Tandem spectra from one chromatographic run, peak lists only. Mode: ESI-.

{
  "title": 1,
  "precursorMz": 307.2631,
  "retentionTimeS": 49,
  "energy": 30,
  "peakList": [[65.998,1],[85.034,1],[112.042,1],[129.043,1],[165.089,1],[173.034,1],[189.057,1],[303.229,2],[307.263,100]]
}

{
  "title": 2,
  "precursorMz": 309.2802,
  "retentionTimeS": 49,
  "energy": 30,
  "peakList": [[61.991,1],[78.920,1],[80.916,3],[95.951,1],[96.959,1],[119.975,1],[126.053,1],[175.051,1],[309.280,100]]
}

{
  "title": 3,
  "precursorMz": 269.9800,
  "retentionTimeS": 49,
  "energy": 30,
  "peakList": [[80.917,100]]
}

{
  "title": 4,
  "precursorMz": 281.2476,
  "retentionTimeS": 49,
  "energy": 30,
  "peakList": [[281.247,100]]
}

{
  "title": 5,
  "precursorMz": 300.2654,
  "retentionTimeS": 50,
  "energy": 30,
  "peakList": [[44.998,4],[45.995,20],[65.999,19],[72.992,25],[80.916,16],[112.037,38],[283.258,70],[283.271,100]]
}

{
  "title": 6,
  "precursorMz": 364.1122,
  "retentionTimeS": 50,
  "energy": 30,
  "peakList": [[61.989,3],[65.997,32],[78.918,46],[79.958,13],[80.916,54],[80.965,22],[82.035,16],[95.018,38],[103.027,14],[112.039,36],[122.026,100],[131.021,28],[139.064,21],[149.035,56],[161.038,9],[162.055,5],[168.065,35],[177.067,38],[178.050,24],[195.080,5],[234.080,33]]
}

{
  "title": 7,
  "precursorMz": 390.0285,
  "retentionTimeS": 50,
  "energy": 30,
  "peakList": [[78.919,100],[80.921,1],[112.042,3],[124.996,2],[155.071,1],[171.036,2],[175.024,1],[228.078,2],[253.047,1]]
}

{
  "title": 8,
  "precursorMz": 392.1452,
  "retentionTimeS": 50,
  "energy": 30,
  "peakList": [[80.917,15],[86.025,5],[124.040,5],[142.051,100]]
}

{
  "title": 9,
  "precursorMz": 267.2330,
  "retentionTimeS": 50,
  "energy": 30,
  "peakList": [[40.020,4],[41.999,6],[59.017,5],[69.034,2],[71.017,3],[78.918,83],[80.917,100],[97.026,4],[97.031,6],[98.959,6],[115.040,13],[139.040,29],[148.041,2],[150.056,4],[196.060,74],[249.218,13],[267.236,24]]
}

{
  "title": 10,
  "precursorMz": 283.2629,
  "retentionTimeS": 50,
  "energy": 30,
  "peakList": [[41.998,4],[78.918,1],[80.915,1],[95.012,1],[96.020,1],[112.017,1],[140.011,1],[228.049,2],[283.264,100]]
}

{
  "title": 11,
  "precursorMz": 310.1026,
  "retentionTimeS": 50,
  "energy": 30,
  "peakList": [[41.999,4],[68.013,3],[78.922,1],[80.918,3],[81.039,1],[97.003,4],[112.001,2],[120.002,2],[124.999,100],[167.033,3],[171.038,6],[194.041,2]]
}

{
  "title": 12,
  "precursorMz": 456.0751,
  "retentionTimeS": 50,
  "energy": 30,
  "peakList": [[78.918,86],[80.916,5],[112.039,2],[126.055,100],[161.078,3],[286.110,1],[330.097,1],[332.157,3]]
}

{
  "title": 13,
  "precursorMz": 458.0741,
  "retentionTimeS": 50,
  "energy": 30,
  "peakList": [[78.921,4],[80.917,62],[126.055,100],[240.075,3],[251.096,1],[286.122,3],[332.157,3]]
}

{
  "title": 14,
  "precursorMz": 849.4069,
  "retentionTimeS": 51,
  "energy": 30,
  "peakList": [[78.919,98],[80.916,100],[753.562,8],[755.561,2],[849.412,5]]
}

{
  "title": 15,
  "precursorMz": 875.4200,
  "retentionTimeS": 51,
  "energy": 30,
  "peakList": [[78.919,100],[80.917,91],[779.574,2],[781.592,3],[875.418,6]]
}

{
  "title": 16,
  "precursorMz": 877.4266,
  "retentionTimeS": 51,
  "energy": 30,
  "peakList": [[78.919,18],[80.917,100],[781.608,1],[850.564,3],[877.433,5]]
}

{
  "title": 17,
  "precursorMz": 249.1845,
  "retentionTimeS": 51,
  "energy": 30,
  "peakList": [[248.199,1],[248.979,100]]
}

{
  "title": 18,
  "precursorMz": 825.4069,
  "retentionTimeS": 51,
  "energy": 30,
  "peakList": [[78.919,100],[80.917,45],[227.197,1],[253.087,2],[273.184,2],[301.215,1],[509.262,1],[729.574,1],[731.583,6],[751.541,4]]
}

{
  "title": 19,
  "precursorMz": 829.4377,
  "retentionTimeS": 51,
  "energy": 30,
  "peakList": [[78.919,25],[80.916,31],[249.184,4],[253.092,5],[273.184,2],[274.336,1],[275.201,100],[276.206,5],[277.214,3],[301.216,10],[511.288,8],[512.290,2],[513.295,3],[537.302,2],[769.502,1],[829.446,2]]
}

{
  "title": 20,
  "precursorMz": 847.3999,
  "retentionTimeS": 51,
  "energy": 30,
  "peakList": [[78.919,100],[80.917,2],[751.550,3],[752.562,1],[753.550,3],[753.576,1],[847.392,2]]
}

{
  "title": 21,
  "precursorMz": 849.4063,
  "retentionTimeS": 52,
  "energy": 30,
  "peakList": [[78.919,90],[80.917,100],[753.561,5],[755.583,1],[849.396,3]]
}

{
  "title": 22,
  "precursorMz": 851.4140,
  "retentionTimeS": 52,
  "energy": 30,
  "peakList": [[78.919,21],[80.917,100],[755.581,2],[851.422,3]]
}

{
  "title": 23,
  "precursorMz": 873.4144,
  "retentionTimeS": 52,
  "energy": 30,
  "peakList": [[78.919,100],[846.587,2]]
}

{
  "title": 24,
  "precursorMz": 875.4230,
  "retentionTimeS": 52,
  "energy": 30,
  "peakList": [[78.919,100],[80.917,93],[779.573,3],[781.590,4],[781.607,1]]
}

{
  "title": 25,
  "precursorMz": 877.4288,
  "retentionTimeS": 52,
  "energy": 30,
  "peakList": [[78.919,20],[80.917,100],[781.595,6],[783.586,2],[850.562,4],[877.433,6]]
}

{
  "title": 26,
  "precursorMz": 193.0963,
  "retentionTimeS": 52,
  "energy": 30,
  "peakList": [[65.027,1],[66.037,4],[80.918,100],[138.058,20]]
}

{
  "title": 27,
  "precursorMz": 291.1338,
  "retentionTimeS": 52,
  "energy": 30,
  "peakList": [[66.035,17],[78.921,15],[80.917,41],[84.046,47],[94.032,64],[112.040,100],[119.047,56],[136.005,29],[264.130,7]]
}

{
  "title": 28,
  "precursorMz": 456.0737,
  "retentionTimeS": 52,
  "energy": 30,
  "peakList": [[78.919,80],[80.917,2],[96.960,1],[112.039,2],[126.056,100],[251.112,4],[258.135,1],[260.146,1],[330.100,1],[332.159,10],[347.253,1]]
}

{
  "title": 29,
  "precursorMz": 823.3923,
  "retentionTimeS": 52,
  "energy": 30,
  "peakList": [[78.919,100],[80.917,31],[332.263,2],[727.529,3],[727.572,5],[729.565,4],[796.512,2],[823.392,5]]
}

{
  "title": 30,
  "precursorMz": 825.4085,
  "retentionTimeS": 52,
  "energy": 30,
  "peakList": [[78.919,100],[80.916,67],[273.180,2],[273.194,1],[627.420,2],[729.562,8],[731.579,3],[751.535,4],[751.564,3],[751.595,2],[825.417,2]]
}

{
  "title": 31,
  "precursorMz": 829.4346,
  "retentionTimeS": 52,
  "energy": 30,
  "peakList": [[78.919,30],[80.917,43],[235.078,3],[249.186,3],[253.092,5],[275.200,100],[276.203,4],[277.203,1],[301.219,8],[511.288,6],[512.288,1],[513.296,1],[755.593,1]]
}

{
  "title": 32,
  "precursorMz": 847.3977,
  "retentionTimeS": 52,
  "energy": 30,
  "peakList": [[78.919,100],[80.918,3],[751.552,9],[753.553,5],[753.577,5]]
}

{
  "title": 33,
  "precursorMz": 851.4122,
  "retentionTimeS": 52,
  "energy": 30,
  "peakList": [[78.918,20],[80.917,100],[755.583,2],[757.589,1]]
}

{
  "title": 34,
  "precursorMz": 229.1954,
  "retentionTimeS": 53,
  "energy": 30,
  "peakList": [[59.016,2],[79.958,3],[80.917,7],[89.019,1],[96.959,100],[138.973,10]]
}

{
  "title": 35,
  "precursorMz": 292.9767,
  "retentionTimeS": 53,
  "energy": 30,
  "peakList": [[57.033,1],[78.919,100],[126.027,1]]
}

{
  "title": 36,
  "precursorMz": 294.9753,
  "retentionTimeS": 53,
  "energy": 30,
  "peakList": [[78.920,2],[80.917,100],[143.031,1],[150.024,2],[251.126,2]]
}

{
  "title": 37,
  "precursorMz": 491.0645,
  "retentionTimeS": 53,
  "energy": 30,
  "peakList": [[78.919,100],[80.917,3],[110.024,1],[126.062,1],[129.018,1],[136.005,2],[156.067,19],[164.031,2],[209.054,2],[253.088,1]]
}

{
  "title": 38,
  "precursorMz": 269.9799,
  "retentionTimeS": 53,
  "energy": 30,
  "peakList": [[78.918,1],[80.917,100]]
}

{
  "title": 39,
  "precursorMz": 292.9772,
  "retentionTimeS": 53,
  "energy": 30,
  "peakList": [[78.919,100],[97.029,1],[99.006,1],[143.031,1]]
}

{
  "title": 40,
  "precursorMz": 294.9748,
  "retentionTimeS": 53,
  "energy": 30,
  "peakList": [[78.918,4],[80.917,100],[143.035,1],[177.032,1]]
}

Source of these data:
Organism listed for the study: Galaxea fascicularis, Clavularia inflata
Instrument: ABI Sciex 6600 TripleTOF
Sample: material: whole coral holobiont; treatment: control (27 °C); time: 72 h; method: HILIC, negative mode; chromatography: HILIC; ACQUITY UPLC BEH Amide (100 x 2.1mm,1.7um)
Dataset: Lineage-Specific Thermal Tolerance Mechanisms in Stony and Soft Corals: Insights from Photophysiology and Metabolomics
